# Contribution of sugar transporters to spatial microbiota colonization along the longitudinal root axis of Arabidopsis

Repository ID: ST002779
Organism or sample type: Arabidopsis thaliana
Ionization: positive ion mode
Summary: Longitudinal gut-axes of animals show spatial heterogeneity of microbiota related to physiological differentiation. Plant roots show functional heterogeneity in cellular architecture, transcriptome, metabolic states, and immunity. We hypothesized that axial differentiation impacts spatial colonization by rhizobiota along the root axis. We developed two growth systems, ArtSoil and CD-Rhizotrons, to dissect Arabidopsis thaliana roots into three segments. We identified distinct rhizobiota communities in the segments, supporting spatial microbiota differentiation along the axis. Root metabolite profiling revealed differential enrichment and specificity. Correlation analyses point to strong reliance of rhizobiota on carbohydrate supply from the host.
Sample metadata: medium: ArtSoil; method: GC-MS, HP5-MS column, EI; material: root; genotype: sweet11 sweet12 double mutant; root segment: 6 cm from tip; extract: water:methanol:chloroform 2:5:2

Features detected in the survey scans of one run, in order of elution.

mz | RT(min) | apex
266.9 | 7.29 | 5.4e3
167.0 | 7.29 | 2.7e3
71.1 | 7.33 | 1.0e4
85.1 | 7.33 | 8.6e3
99.1 | 7.33 | 2.7e3
117.1 | 7.34 | 5.3e3
191.0 | 7.34 | 3.8e3
201.1 | 7.37 | 6.1e3
160.0 | 7.37 | 2.4e3
117.0 | 7.39 | 1.1e4
129.0 | 7.39 | 3.7e3
132.0 | 7.40 | 4.8e3
128.1 | 7.41 | 1.8e4
267.0 | 7.43 | 3.7e3
355.0 | 7.43 | 3.4e3
114.1 | 7.44 | 6.6e3
231.1 | 7.44 | 2.4e3
216.1 | 7.45 | 1.5e4
188.1 | 7.45 | 1.4e4
146.1 | 7.46 | 3.1e3
102.0 | 7.46 | 2.0e3
80.0 | 7.47 | 2.8e3
106.0 | 7.47 | 1.5e4
82.6 | 7.47 | 6.6e3
117.0 | 7.47 | 5.4e3
150.0 | 7.47 | 3.9e3
105.0 | 7.47 | 3.7e3
136.0 | 7.47 | 3.6e3
179.1 | 7.47 | 3.4e3
104.0 | 7.47 | 3.4e3
195.1 | 7.47 | 1.3e4
178.0 | 7.47 | 7.8e3
89.0 | 7.51 | 4.0e3
103.0 | 7.51 | 7.4e3
172.0 | 7.51 | 3.6e3
74.1 | 7.52 | 1.2e4
249.0 | 7.52 | 1.1e4
251.0 | 7.52 | 4.5e3
189.0 | 7.52 | 4.2e3
205.0 | 7.52 | 2.9e3
285.0 | 7.52 | 2.2e3
207.0 | 7.52 | 1.8e4
146.1 | 7.52 | 8.4e3
188.1 | 7.52 | 6.8e3
191.0 | 7.52 | 5.5e3
170.1 | 7.52 | 5.4e3
249.9 | 7.52 | 3.4e3
193.0 | 7.52 | 2.6e3
353.0 | 7.52 | 2.4e3
142.0 | 7.52 | 2.1e3
187.1 | 7.53 | 7.4e3
109.0 | 7.55 | 3.1e3
97.1 | 7.56 | 4.2e3
68.1 | 7.56 | 3.1e3
82.0 | 7.56 | 2.5e3
133.0 | 7.57 | 1.6e4
211.0 | 7.57 | 1.3e4
256.1 | 7.57 | 1.2e4
135.0 | 7.57 | 8.8e3
98.0 | 7.57 | 7.2e3
195.0 | 7.57 | 7.0e3
89.0 | 7.57 | 4.1e3
119.0 | 7.57 | 3.0e3
114.9 | 7.57 | 2.4e3
137.0 | 7.57 | 2.4e3
166.0 | 7.59 | 2.6e3
151.1 | 7.60 | 3.0e3
187.0 | 7.65 | 2.1e3
103.0 | 7.68 | 1.5e4
218.1 | 7.68 | 9.3e3
86.0 | 7.68 | 9.2e3
146.1 | 7.68 | 9.0e3
191.1 | 7.68 | 8.2e3
119.0 | 7.68 | 8.2e3
104.1 | 7.68 | 7.4e3
100.0 | 7.68 | 6.2e3
80.6 | 7.68 | 4.8e3
101.1 | 7.68 | 4.6e3
171.0 | 7.68 | 3.6e3
88.0 | 7.68 | 3.3e3
162.0 | 7.68 | 3.1e3
61.0 | 7.68 | 2.6e3
117.0 | 7.68 | 5.8e3
116.0 | 7.68 | 4.5e3
105.0 | 7.68 | 3.2e3
87.0 | 7.68 | 2.5e3
204.0 | 7.68 | 2.3e3
189.0 | 7.68 | 2.0e3
115.0 | 7.69 | 2.6e3
237.0 | 7.69 | 3.0e3
253.0 | 7.69 | 1.2e4
225.0 | 7.69 | 4.5e3
227.0 | 7.69 | 3.8e3
188.1 | 7.72 | 5.1e3
216.0 | 7.72 | 5.0e3
172.0 | 7.72 | 2.9e3
231.0 | 7.72 | 2.3e3
113.1 | 7.74 | 1.8e4
112.1 | 7.74 | 1.5e4
126.1 | 7.74 | 1.1e4
83.1 | 7.74 | 8.5e3
141.1 | 7.74 | 7.7e3
97.1 | 7.74 | 5.7e3
140.1 | 7.74 | 4.1e3
68.0 | 7.74 | 2.1e3
67.0 | 7.74 | 3.2e3
82.0 | 7.74 | 3.1e3
128.0 | 7.74 | 3.0e3
139.0 | 7.78 | 3.1e3
201.1 | 7.79 | 4.0e3
117.0 | 7.80 | 5.7e3
85.1 | 7.80 | 1.0e4
113.1 | 7.80 | 2.7e3
150.0 | 7.81 | 2.3e3
112.0 | 7.81 | 9.2e3
181.0 | 7.81 | 7.4e3
82.0 | 7.82 | 2.1e3
233.0 | 7.84 | 2.4e3
85.1 | 7.86 | 9.8e3
84.0 | 7.86 | 3.2e3
89.0 | 7.87 | 2.3e3
71.1 | 7.89 | 1.5e4
98.1 | 7.89 | 4.9e3
112.1 | 7.89 | 4.4e3
113.1 | 7.89 | 4.1e3
99.1 | 7.89 | 4.0e3
214.1 | 7.91 | 2.4e3
285.1 | 7.93 | 1.2e4
118.0 | 7.93 | 6.9e3
91.0 | 7.93 | 6.4e3
195.0 | 7.93 | 2.4e3
61.0 | 7.93 | 2.3e3
109.1 | 7.93 | 2.3e3
116.0 | 7.93 | 5.2e3
108.0 | 7.93 | 4.9e3
143.0 | 7.93 | 4.6e3
88.0 | 7.93 | 3.3e3
198.0 | 7.93 | 2.3e3
95.0 | 7.93 | 2.3e3
200.0 | 7.93 | 2.1e3
117.0 | 7.94 | 1.0e4
215.1 | 7.94 | 8.5e3
132.0 | 7.94 | 6.1e3
83.0 | 7.94 | 3.7e3
207.0 | 7.96 | 4.5e3
369.1 | 7.97 | 1.1e4
264.9 | 7.97 | 3.2e3
71.1 | 7.99 | 1.5e4
85.1 | 7.99 | 1.1e4
70.1 | 7.99 | 7.9e3
140.1 | 7.99 | 2.8e3
112.1 | 7.99 | 2.4e3
156.0 | 7.99 | 1.0e4
141.1 | 7.99 | 4.8e3
99.1 | 7.99 | 4.1e3
84.0 | 7.99 | 2.4e3
133.0 | 7.99 | 8.7e3
128.0 | 7.99 | 7.2e3
129.0 | 7.99 | 4.9e3
142.1 | 7.99 | 4.1e3
86.0 | 7.99 | 4.1e3
115.0 | 7.99 | 2.8e3
103.0 | 8.00 | 6.9e3
101.0 | 8.00 | 4.0e3
114.0 | 8.00 | 3.0e3
246.1 | 8.00 | 8.5e3
169.0 | 8.04 | 1.2e4
193.1 | 8.04 | 5.5e3
170.0 | 8.04 | 2.8e3
87.0 | 8.04 | 2.6e3
105.0 | 8.05 | 7.8e3
133.0 | 8.05 | 1.6e4
169.0 | 8.08 | 9.3e3
217.0 | 8.09 | 3.5e3
227.0 | 8.10 | 5.9e3
255.0 | 8.10 | 6.7e3
270.1 | 8.10 | 3.2e3
159.1 | 8.11 | 3.5e3
180.0 | 8.15 | 4.8e3
379.1 | 8.15 | 2.7e3
207.0 | 8.16 | 1.3e4
128.0 | 8.16 | 2.9e3
205.0 | 8.16 | 2.4e3
192.9 | 8.16 | 2.0e3
370.1 | 8.17 | 1.8e4
265.0 | 8.17 | 1.2e4
371.1 | 8.17 | 1.1e4
249.0 | 8.17 | 7.9e3
250.9 | 8.17 | 2.9e3
146.1 | 8.18 | 1.3e4
74.1 | 8.18 | 1.1e4
100.0 | 8.18 | 7.5e3
64.0 | 8.18 | 3.1e3
114.0 | 8.18 | 2.6e3
99.0 | 8.18 | 1.7e4
87.0 | 8.18 | 7.3e3
132.0 | 8.18 | 6.4e3
186.0 | 8.18 | 5.5e3
204.1 | 8.18 | 4.4e3
157.0 | 8.18 | 2.7e3
174.1 | 8.19 | 1.1e4
155.0 | 8.20 | 3.8e3
209.0 | 8.21 | 2.1e3
96.0 | 8.21 | 2.3e3
156.0 | 8.22 | 2.4e3
221.0 | 8.23 | 2.0e3
98.1 | 8.24 | 2.4e3
113.1 | 8.24 | 2.3e3
144.0 | 8.25 | 2.8e3
248.1 | 8.26 | 1.1e4
89.0 | 8.26 | 3.8e3
101.0 | 8.28 | 7.1e3
88.0 | 8.28 | 4.2e3
145.0 | 8.28 | 3.3e3
90.0 | 8.28 | 2.5e3
152.1 | 8.28 | 2.3e3
103.0 | 8.28 | 1.1e4
191.1 | 8.28 | 5.4e3
205.0 | 8.28 | 2.7e3
61.0 | 8.28 | 2.5e3
104.0 | 8.28 | 2.3e3
100.0 | 8.28 | 6.0e3
95.0 | 8.28 | 2.7e3
194.1 | 8.32 | 7.0e3
98.0 | 8.32 | 2.7e3
181.0 | 8.33 | 3.7e3
228.0 | 8.33 | 2.4e3
110.0 | 8.33 | 1.2e4
241.0 | 8.33 | 2.9e3
242.0 | 8.33 | 2.0e3
336.0 | 8.34 | 6.5e3
112.1 | 8.36 | 2.4e3
113.1 | 8.36 | 5.1e3
155.1 | 8.36 | 2.4e3
144.0 | 8.37 | 2.2e3
217.0 | 8.38 | 3.8e3
140.1 | 8.40 | 2.5e3
65.0 | 8.42 | 1.8e4
80.0 | 8.42 | 1.6e4
66.0 | 8.42 | 1.4e4
119.1 | 8.42 | 1.3e4
160.1 | 8.42 | 2.8e3
89.0 | 8.42 | 2.3e3
115.1 | 8.43 | 1.4e4
105.0 | 8.43 | 1.2e4
128.0 | 8.43 | 9.0e3
159.1 | 8.43 | 8.7e3
64.0 | 8.43 | 7.3e3
145.1 | 8.43 | 6.1e3
104.0 | 8.43 | 2.9e3
102.0 | 8.43 | 2.5e3
118.0 | 8.44 | 4.3e3
114.1 | 8.44 | 4.5e3
100.0 | 8.45 | 1.3e4
144.0 | 8.45 | 1.0e4
103.0 | 8.45 | 1.0e4
146.0 | 8.45 | 8.0e3
219.1 | 8.45 | 6.2e3
158.0 | 8.45 | 5.3e3
234.1 | 8.45 | 4.9e3
101.0 | 8.45 | 2.8e3
61.0 | 8.45 | 2.2e3
113.1 | 8.45 | 4.8e3
188.0 | 8.45 | 2.2e3
70.1 | 8.45 | 7.3e3
140.1 | 8.45 | 2.5e3
99.1 | 8.46 | 9.0e3
141.1 | 8.46 | 6.5e3
155.1 | 8.46 | 4.5e3
97.0 | 8.46 | 3.4e3
98.0 | 8.46 | 3.3e3
96.0 | 8.46 | 2.1e3
84.1 | 8.46 | 8.4e3
83.0 | 8.46 | 2.9e3
129.0 | 8.46 | 8.9e3
66.9 | 8.46 | 2.8e3
157.0 | 8.46 | 2.6e3
228.0 | 8.48 | 7.5e3
125.0 | 8.49 | 2.5e3
171.1 | 8.50 | 4.2e3
211.1 | 8.50 | 2.7e3
82.1 | 8.52 | 2.0e3
186.0 | 8.52 | 5.7e3
117.0 | 8.57 | 6.1e3
114.0 | 8.57 | 5.2e3
133.0 | 8.57 | 1.2e4
262.1 | 8.57 | 9.0e3
172.1 | 8.57 | 4.9e3
87.0 | 8.57 | 3.7e3
116.0 | 8.57 | 2.2e3
188.0 | 8.57 | 3.8e3
144.0 | 8.57 | 2.0e3
259.0 | 8.58 | 4.8e3
170.0 | 8.58 | 2.8e3
189.1 | 8.58 | 2.3e3
189.0 | 8.58 | 2.0e3
180.0 | 8.59 | 2.7e3
201.1 | 8.61 | 2.6e3
102.0 | 8.62 | 9.3e3
100.0 | 8.62 | 5.9e3
232.1 | 8.62 | 8.7e3
260.1 | 8.62 | 4.5e3
142.1 | 8.62 | 2.9e3
170.0 | 8.62 | 2.2e3
84.1 | 8.64 | 9.7e3
99.1 | 8.64 | 1.2e4
70.1 | 8.64 | 1.2e4
113.1 | 8.64 | 1.2e4
155.1 | 8.64 | 7.8e3
83.0 | 8.64 | 5.9e3
156.1 | 8.64 | 5.4e3
112.1 | 8.64 | 3.9e3
98.1 | 8.64 | 3.4e3
111.0 | 8.64 | 2.5e3
68.0 | 8.64 | 2.4e3
126.0 | 8.65 | 9.7e3
173.1 | 8.65 | 6.2e3
128.0 | 8.65 | 4.5e3
169.1 | 8.65 | 3.2e3
204.1 | 8.65 | 1.7e4
203.0 | 8.65 | 1.2e4
129.1 | 8.65 | 1.2e4
101.0 | 8.65 | 7.9e3
217.1 | 8.65 | 6.6e3
293.1 | 8.65 | 4.7e3
97.0 | 8.65 | 3.2e3
96.0 | 8.65 | 2.8e3
359.0 | 8.65 | 2.0e3
87.0 | 8.66 | 1.6e4
116.0 | 8.66 | 1.3e4
89.0 | 8.66 | 1.2e4
104.0 | 8.66 | 1.1e4
373.1 | 8.66 | 9.2e3
143.0 | 8.66 | 3.8e3
88.0 | 8.66 | 3.4e3
197.0 | 8.66 | 1.7e4
61.0 | 8.66 | 1.5e4
178.0 | 8.66 | 1.5e4
145.0 | 8.66 | 1.3e4
120.0 | 8.66 | 1.2e4
175.0 | 8.66 | 1.1e4
176.0 | 8.66 | 8.2e3
91.0 | 8.66 | 6.7e3
224.0 | 8.66 | 5.7e3
164.0 | 8.66 | 4.9e3
237.0 | 8.66 | 4.8e3
89.8 | 8.66 | 4.7e3
108.9 | 8.66 | 3.3e3
162.0 | 8.66 | 2.9e3
108.0 | 8.66 | 2.4e3
239.0 | 8.66 | 1.3e4
161.0 | 8.66 | 1.0e4
297.1 | 8.66 | 9.1e3
387.1 | 8.66 | 6.1e3
252.0 | 8.66 | 3.3e3
92.9 | 8.66 | 2.7e3
215.0 | 8.66 | 2.6e3
295.1 | 8.66 | 2.4e3
281.0 | 8.66 | 2.3e3
95.0 | 8.66 | 2.2e3
311.1 | 8.67 | 2.5e3
238.0 | 8.70 | 2.6e3
254.0 | 8.70 | 4.4e3
224.0 | 8.71 | 4.8e3
286.1 | 8.71 | 5.8e3
144.0 | 8.71 | 5.8e3
146.1 | 8.72 | 1.1e4
71.1 | 8.73 | 1.4e4
85.1 | 8.73 | 1.2e4
173.0 | 8.73 | 7.8e3
99.1 | 8.73 | 4.0e3
129.0 | 8.73 | 3.9e3
101.0 | 8.73 | 3.5e3
113.1 | 8.73 | 3.1e3
181.0 | 8.76 | 1.2e4
155.0 | 8.76 | 9.4e3
136.9 | 8.76 | 3.1e3
164.9 | 8.76 | 2.0e3
163.0 | 8.76 | 4.1e3
171.0 | 8.76 | 4.0e3
83.0 | 8.78 | 2.7e3
236.0 | 8.78 | 2.1e3
211.1 | 8.78 | 5.3e3
68.0 | 8.78 | 3.0e3
112.0 | 8.79 | 2.4e3
71.1 | 8.79 | 1.4e4
224.0 | 8.79 | 3.5e3
113.1 | 8.79 | 3.1e3
183.0 | 8.80 | 1.2e4
341.0 | 8.80 | 3.7e3
429.1 | 8.80 | 2.3e3
175.1 | 8.81 | 3.3e3
231.1 | 8.82 | 4.3e3
136.0 | 8.83 | 1.4e4
106.0 | 8.83 | 8.9e3
211.0 | 8.86 | 2.1e3
132.0 | 8.87 | 9.2e3
220.1 | 8.87 | 7.6e3
129.0 | 8.87 | 3.1e3
80.3 | 8.87 | 3.1e3
